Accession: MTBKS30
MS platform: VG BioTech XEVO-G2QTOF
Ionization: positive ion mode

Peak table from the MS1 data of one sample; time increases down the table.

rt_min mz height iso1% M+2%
7.82 158.005 2.0e2 - -
7.82 165.982 1.3e2 - -
7.83 140.994 1.6e2 - -
7.83 195.993 1.4e2 - -
7.83 185.155 1.2e2 - -
7.85 153.131 2.5e2 - -
7.85 169.982 1.8e2 - -
7.85 171.150 1.4e2 - -
7.85 251.205 3.2e2 - -
7.85 130.969 1.5e2 - -
7.85 199.170 2.7e2 - -
7.85 281.248 2.5e2 - -
7.86 130.006 2.4e2 - -
7.86 165.986 1.8e2 - -
7.87 512.211 2.2e2 - -
7.87 156.993 1.7e2 - -
7.87 132.529 1.2e2 - -
7.88 223.987 3.2e2 - -
7.88 251.200 3.1e2 - -
7.88 156.990 1.5e2 - -
7.88 186.986 1.3e2 - -
7.88 158.004 3.1e2 - -
7.88 186.956 1.3e2 - -
7.88 102.032 1.1e2 - -
7.88 188.958 2.5e2 - -
7.88 147.932 2.4e2 - -
7.89 221.973 1.5e2 - -
7.89 213.181 1.5e2 - -
7.89 188.954 1.4e2 - -
7.92 112.521 2.3e2 - -
7.92 130.011 1.6e2 - -
7.93 295.226 1.7e2 - -
7.93 130.968 1.5e2 - -
7.93 186.957 1.8e2 - -
7.93 197.153 1.2e2 - -
7.94 182.983 1.2e2 - -
7.95 186.982 3.2e2 - -
7.95 182.961 2.0e2 - -
7.95 130.008 1.6e2 - -
7.95 190.956 2.0e2 - -
7.96 511.214 1.9e2 - -
7.96 511.184 1.4e2 - -
7.96 293.208 1.2e2 - -
7.96 223.992 2.0e2 - -
7.97 251.194 1.8e2 - -
7.97 199.173 1.6e2 - -
7.97 194.111 1.6e2 - -
7.97 128.950 1.4e2 - -
7.97 195.991 1.3e2 - -
7.98 156.988 2.1e2 - -
7.98 140.997 1.4e2 - -
7.98 163.150 1.2e2 - -
7.98 102.034 1.7e2 - -
7.98 130.968 1.6e2 - -
7.99 91.502 2.2e2 - -
7.99 171.141 1.2e2 - -
7.99 110.020 3.0e2 - -
7.99 223.988 2.6e2 - -
7.99 188.954 2.0e2 - -
7.99 163.146 1.3e2 - -
8.00 91.506 2.4e2 - -
8.00 131.534 1.4e2 - -
8.00 149.932 2.0e2 - -
8.00 171.989 1.2e2 - -
8.00 154.989 1.2e2 - -
8.01 281.250 3.4e2 - -
8.01 148.060 1.4e2 - -
8.01 90.511 1.3e2 - -
8.01 153.129 1.4e2 - -
8.01 511.204 1.1e2 - -
8.02 169.977 1.8e2 - -
8.02 511.195 1.9e2 - -
8.02 211.166 1.1e2 - -
8.02 182.983 1.4e2 - -
8.03 156.991 2.2e2 - -
8.03 130.966 1.5e2 - -
8.03 141.986 1.4e2 - -
8.03 481.222 1.4e2 - -
8.03 284.913 1.3e2 - -
8.03 171.994 1.3e2 - -
8.04 153.125 2.5e2 - -
8.04 213.185 1.8e2 - -
8.04 130.969 1.6e2 - -
8.04 163.042 1.1e2 - -
8.04 132.530 1.5e2 - -
8.04 195.993 1.3e2 - -
8.05 128.950 1.6e2 - -
8.05 90.503 2.2e2 - -
8.05 295.228 1.8e2 - -
8.05 182.961 1.7e2 - -
8.06 186.983 2.3e2 - -
8.06 188.954 2.4e2 - -
8.06 140.993 2.1e2 - -
8.06 85.074 1.6e2 - -
8.06 156.986 1.1e2 - -
8.07 169.979 1.7e2 - -
8.07 128.953 1.4e2 - -
8.07 199.165 1.3e2 - -
8.07 251.206 1.2e2 - -
8.07 186.955 1.2e2 - -
8.10 281.246 3.7e2 - -
8.10 186.958 2.5e2 - -
8.10 115.963 1.4e2 - -
8.10 213.181 1.5e2 - -
8.11 190.957 2.4e2 - -
8.11 186.987 1.6e2 - -
8.11 153.123 1.6e2 - -
8.11 102.127 1.3e2 - -
8.11 147.930 2.0e2 - -
8.11 129.515 1.7e2 - -
8.11 182.987 1.2e2 - -
8.12 213.186 2.2e2 - -
8.12 129.127 3.4e2 - -
8.12 111.116 1.9e2 - -
8.12 186.982 2.7e2 - -
8.12 223.990 2.3e2 - -
8.12 153.129 2.0e2 - -
8.12 165.983 1.6e2 - -
8.12 148.060 1.3e2 - -
8.13 112.517 2.3e2 - -
8.13 158.957 2.7e2 - -
8.13 131.532 2.0e2 - -
8.13 85.076 1.1e2 - -
8.14 195.993 1.8e2 - -
8.14 284.908 1.4e2 - -
8.14 91.503 2.1e2 - -
8.14 140.994 1.9e2 - -
8.14 171.145 1.7e2 - -
8.14 141.988 1.3e2 - -
8.14 102.035 1.1e2 - -
8.14 89.506 1.1e2 - -
8.15 113.015 3.6e2 - -
8.15 199.170 1.6e2 - -
8.15 147.934 1.5e2 - -
8.16 209.190 1.9e2 - -
8.16 130.965 1.6e2 - -
8.16 251.197 1.8e2 - -
8.16 297.239 1.5e2 - -
8.16 223.991 2.0e2 - -
8.16 182.984 1.4e2 - -
8.17 190.959 1.4e2 - -
8.17 115.962 1.4e2 - -
8.18 110.019 2.7e2 - -
8.18 156.989 2.4e2 - -
8.18 221.972 1.9e2 - -
8.18 113.021 1.6e2 - -
8.18 163.040 1.3e2 - -
8.19 195.997 1.8e2 - -
8.19 297.243 1.1e2 - -
8.20 186.955 2.6e2 - -
8.20 102.031 1.5e2 - -
8.20 131.532 1.3e2 - -
8.20 213.187 1.2e2 - -
8.20 269.209 1.5e2 - -
8.20 120.526 1.2e2 - -
8.21 163.035 1.4e2 - -
8.21 169.978 2.4e2 - -
8.21 171.992 1.2e2 - -
8.22 158.002 2.0e2 - -
8.22 182.957 1.5e2 - -
8.22 153.125 2.0e2 - -
8.22 188.959 1.9e2 - -
8.23 163.039 2.9e2 - -
8.23 223.990 1.7e2 - -
8.23 281.248 3.1e2 - -
8.24 165.984 1.7e2 - -
8.24 114.017 1.2e2 - -
8.24 186.981 3.0e2 - -
8.24 297.241 1.5e2 - -
8.24 251.202 1.4e2 - -
8.24 190.958 3.1e2 - -
8.24 140.998 1.4e2 - -
8.27 110.021 2.5e2 - -
8.27 148.061 2.0e2 - -
8.27 186.977 2.0e2 - -
8.27 149.931 1.8e2 - -
8.28 186.988 1.8e2 - -
8.28 182.958 1.4e2 - -
8.28 269.212 1.2e2 - -
8.28 158.984 1.2e2 - -
8.28 182.984 1.2e2 - -
8.29 158.003 2.4e2 - -
8.29 481.217 1.6e2 - -
8.29 90.510 1.6e2 - -
8.30 113.015 3.2e2 - -
8.30 182.962 1.9e2 - -
8.30 195.991 1.8e2 - -
8.30 186.954 1.5e2 - -
8.30 297.244 2.8e2 - -
8.30 131.534 1.4e2 - -
8.31 156.990 2.1e2 - -
8.31 91.505 1.9e2 - -
8.31 140.994 1.4e2 - -
8.32 251.199 2.2e2 - -
8.32 174.958 1.1e2 - -
8.32 284.911 1.5e2 - -
8.32 157.999 1.4e2 - -
8.32 160.981 1.3e2 - -
8.33 279.234 3.1e2 - -
8.33 89.506 1.6e2 - -
8.33 129.127 1.2e2 - -
8.33 140.989 1.7e2 - -
8.34 211.166 1.3e2 - -
8.34 223.987 2.9e2 - -
8.34 295.224 2.3e2 - -
8.34 158.003 2.1e2 - -
8.34 169.981 1.5e2 - -
8.34 111.115 2.6e2 - -
8.34 153.131 1.6e2 - -
8.35 147.930 2.6e2 - -
8.35 130.967 1.6e2 - -
8.35 221.968 1.1e2 - -
8.35 153.126 1.9e2 - -
8.35 190.953 1.7e2 - -
8.35 128.949 1.6e2 - -
8.35 149.929 1.3e2 - -
8.36 141.982 3.2e2 - -
8.36 239.196 1.4e2 - -
8.36 163.037 1.4e2 - -
8.37 186.980 3.9e2 - -
8.37 85.077 1.3e2 - -
8.37 102.128 1.1e2 - -
8.38 279.232 2.9e2 - -
8.38 109.102 1.5e2 - -
8.39 158.000 2.7e2 - -
8.39 253.218 1.5e2 - -
8.39 163.041 1.4e2 - -
8.39 149.929 1.2e2 - -
8.39 251.167 2.0e2 - -
8.39 297.242 1.9e2 - -
8.39 158.988 1.7e2 - -
8.39 101.070 1.4e2 - -
8.39 153.959 1.1e2 - -
8.39 130.006 1.5e2 - -
8.40 279.227 2.5e2 - -
8.40 195.995 1.9e2 - -
8.40 281.251 1.8e2 - -
8.41 186.958 1.7e2 - -
8.41 188.959 2.3e2 - -
8.41 282.248 1.1e2 - -
8.41 130.969 1.3e2 - -
8.41 169.977 1.1e2 - -
8.42 227.200 1.9e2 - -
8.44 171.148 2.0e2 - -
8.44 165.984 1.3e2 - -
8.45 163.036 1.2e2 - -
8.45 112.519 2.8e2 - -
8.45 156.990 2.6e2 - -
8.45 154.967 1.3e2 - -
8.46 131.534 2.2e2 - -
8.46 91.503 2.1e2 - -
8.46 131.534 2.2e2 - -
8.46 188.956 1.6e2 - -
8.47 90.501 2.8e2 - -
8.47 213.186 1.8e2 - -
8.47 284.907 1.5e2 - -
8.47 128.951 1.3e2 - -
8.48 113.015 3.3e2 - -
8.48 221.970 1.4e2 - -
8.48 140.992 1.7e2 - -
8.48 199.168 1.7e2 - -
8.48 186.955 1.1e2 - -
8.49 227.201 1.7e2 - -
8.49 143.961 1.4e2 - -
8.49 195.987 1.2e2 - -
8.49 130.009 1.2e2 - -
8.49 295.226 2.0e2 - -
8.49 195.176 1.6e2 - -
8.49 160.983 1.4e2 - -
8.49 89.506 1.3e2 - -
8.50 141.978 1.6e2 - -
8.50 106.085 1.1e2 - -
8.51 158.005 2.7e2 - -
8.51 251.199 1.8e2 - -
8.51 284.914 1.3e2 - -
8.51 158.963 3.5e2 - -
8.51 141.983 3.3e2 - -
8.51 169.980 1.7e2 - -
8.51 130.964 1.2e2 - -
8.51 181.127 1.2e2 - -
8.51 329.252 1.1e2 - -
8.52 181.122 2.0e2 - -
8.52 188.955 1.6e2 - -
8.52 186.983 3.0e2 - -
8.52 113.015 2.5e2 - -
8.53 163.040 1.6e2 - -
8.53 169.975 1.9e2 - -
8.53 165.985 1.3e2 - -
8.53 130.006 1.2e2 - -
8.54 281.244 2.2e2 - -
8.54 153.129 1.6e2 - -
8.54 223.991 2.5e2 - -
8.55 90.507 3.1e2 - -
8.55 186.955 1.3e2 - -
8.55 195.171 1.3e2 - -
8.55 130.967 1.1e2 - -
8.55 91.502 1.8e2 - -
8.55 297.239 2.4e2 - -
8.55 113.021 1.3e2 - -
8.56 227.200 2.0e2 - -
8.56 251.202 1.7e2 - -
8.56 195.991 1.5e2 - -
8.57 110.519 1.1e2 - -
8.57 213.185 1.1e2 - -
8.57 171.139 1.1e2 - -
8.57 149.931 2.4e2 - -
8.57 158.006 1.6e2 - -
8.57 284.909 1.3e2 - -
8.57 280.232 1.3e2 - -
8.58 253.212 1.8e2 - -
8.59 281.247 2.7e2 - -
8.59 158.001 2.6e2 - -
8.59 131.534 2.3e2 - -
8.59 141.988 1.9e2 - -
8.59 297.248 1.7e2 - -
8.61 110.019 2.6e2 - -
8.61 223.988 1.6e2 - -
8.62 297.238 2.9e2 - -
8.63 89.505 1.2e2 - -
8.63 148.060 1.1e2 - -
8.63 113.016 3.2e2 - -
8.63 186.979 2.8e2 - -
8.63 160.982 1.3e2 - -
8.64 140.994 2.4e2 - -
8.64 293.213 2.0e2 - -
8.64 213.183 1.2e2 - -
8.65 91.505 2.0e2 - -
8.65 223.987 1.8e2 - -
8.65 182.960 1.6e2 - -
8.65 169.976 1.3e2 - -
8.65 156.992 2.5e2 - -
8.65 284.912 1.5e2 - -
8.65 195.998 1.4e2 - -
8.65 143.958 1.2e2 - -
8.66 158.987 1.6e2 - -
8.66 112.518 2.9e2 - -
8.66 421.241 1.4e2 - -
8.67 297.243 2.5e2 - -
8.67 113.014 2.2e2 - -
8.67 120.526 1.3e2 - -
8.68 113.018 2.5e2 - -
8.68 112.516 2.3e2 - -
8.68 186.985 2.1e2 - -
8.68 223.993 2.0e2 - -
8.68 195.990 1.6e2 - -
8.68 329.263 1.2e2 - -
8.69 163.038 1.8e2 - -
8.69 186.976 1.4e2 - -
8.69 153.127 1.2e2 - -
8.69 108.001 1.2e2 - -
8.69 185.987 1.3e2 - -
8.70 160.982 1.8e2 - -
8.70 182.965 1.3e2 - -
8.70 143.962 1.2e2 - -
8.71 281.250 2.0e2 - -
8.71 91.504 2.4e2 - -
8.71 140.997 1.9e2 - -
8.71 182.990 1.3e2 - -
8.71 128.948 1.3e2 - -
8.72 131.533 1.6e2 - -
8.72 129.515 1.6e2 - -
8.72 102.031 1.2e2 - -
8.72 188.956 2.6e2 - -
8.72 149.931 2.0e2 - -
8.73 89.506 1.6e2 - -
8.74 165.980 1.2e2 - -
8.74 279.232 3.7e2 - -
8.74 281.247 2.0e2 - -
8.75 110.020 2.5e2 - -
8.75 182.961 1.4e2 - -
8.75 158.004 1.6e2 - -
8.75 213.180 1.3e2 - -
8.75 171.144 1.1e2 - -
8.76 186.955 1.3e2 - -
8.76 227.196 1.2e2 - -
8.76 190.960 2.0e2 - -
8.76 101.071 1.6e2 - -
8.76 391.287 1.2e2 - -
8.76 195.994 1.9e2 - -
8.76 329.248 1.2e2 - -
8.76 158.989 1.1e2 - -
8.79 297.244 3.2e2 - -
8.79 143.958 1.8e2 - -
8.79 178.991 1.3e2 - -
8.79 221.973 1.5e2 - -
8.79 284.914 1.3e2 - -
8.80 223.987 2.6e2 - -
8.80 199.168 1.4e2 - -
8.81 281.251 2.5e2 - -
8.81 188.957 2.4e2 - -
8.81 153.127 1.9e2 - -
8.81 91.505 2.2e2 - -
8.81 297.237 1.8e2 - -
8.81 102.034 1.6e2 - -
8.81 143.981 1.2e2 - -
8.82 297.250 2.1e2 - -
8.83 131.532 1.3e2 - -
8.83 158.986 1.2e2 - -
8.83 158.958 2.7e2 - -
8.83 149.930 2.1e2 - -
